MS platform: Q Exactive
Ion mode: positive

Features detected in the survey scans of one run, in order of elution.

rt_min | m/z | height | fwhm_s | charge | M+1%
8.92 | 274.103 | 4.6e4 | 7 | - | -
8.92 | 349.087 | 4.2e4 | 9 | - | -
8.92 | 236.998 | 4.1e4 | 7 | - | -
8.92 | 189.985 | 4.0e4 | 6 | - | -
8.92 | 215.066 | 3.9e4 | 12 | - | -
8.94 | 177.051 | 1.3e5 | 12 | - | -
8.94 | 309.129 | 8.2e4 | 10 | - | -
8.94 | 237.196 | 5.3e4 | 22 | - | -
8.94 | 176.055 | 4.3e4 | 9 | - | -
8.97 | 220.075 | 2.0e5 | 13 | - | -
8.97 | 176.139 | 9.6e4 | 18 | - | -
8.97 | 165.051 | 9.3e4 | 30 | - | -
8.97 | 457.303 | 6.9e4 | 21 | - | -
8.97 | 164.144 | 6.5e4 | 24 | - | -
8.97 | 371.315 | 5.8e4 | 18 | - | -
8.97 | 760.582 | 5.7e4 | 10 | - | -
8.97 | 174.998 | 5.6e4 | 9 | - | -
8.97 | 237.169 | 5.2e4 | 7 | - | -
8.97 | 409.089 | 5.0e4 | 12 | - | -
8.97 | 409.077 | 4.2e4 | 7 | - | -
8.97 | 155.082 | 3.9e4 | 7 | - | -
8.99 | 427.100 | 8.3e4 | 12 | - | -
8.99 | 329.145 | 5.6e4 | 10 | - | -
9.02 | 147.125 | 2.0e5 | 7 | - | -
9.02 | 123.040 | 1.9e5 | 28 | - | -
9.02 | 154.100 | 1.6e5 | 10 | - | -
9.02 | 164.067 | 1.4e5 | 22 | - | -
9.02 | 225.053 | 9.6e4 | 7 | - | -
9.02 | 157.170 | 4.3e4 | 10 | - | -
9.04 | 191.040 | 3.6e5 | 12 | - | -
9.04 | 146.165 | 2.8e5 | 25 | - | -
9.04 | 75.055 | 7.0e4 | 15 | - | -
9.07 | 205.129 | 4.7e5 | 10 | - | -
9.07 | 315.114 | 2.3e5 | 7 | - | -
9.07 | 336.151 | 1.2e5 | 10 | - | -
9.07 | 111.055 | 7.6e4 | 9 | - | -
9.09 | 151.048 | 4.1e5 | 10 | - | -
9.09 | 315.127 | 1.6e5 | 7 | - | -
9.09 | 72.081 | 1.3e5 | 10 | - | -
9.12 | 323.094 | 4.2e5 | 23 | - | -
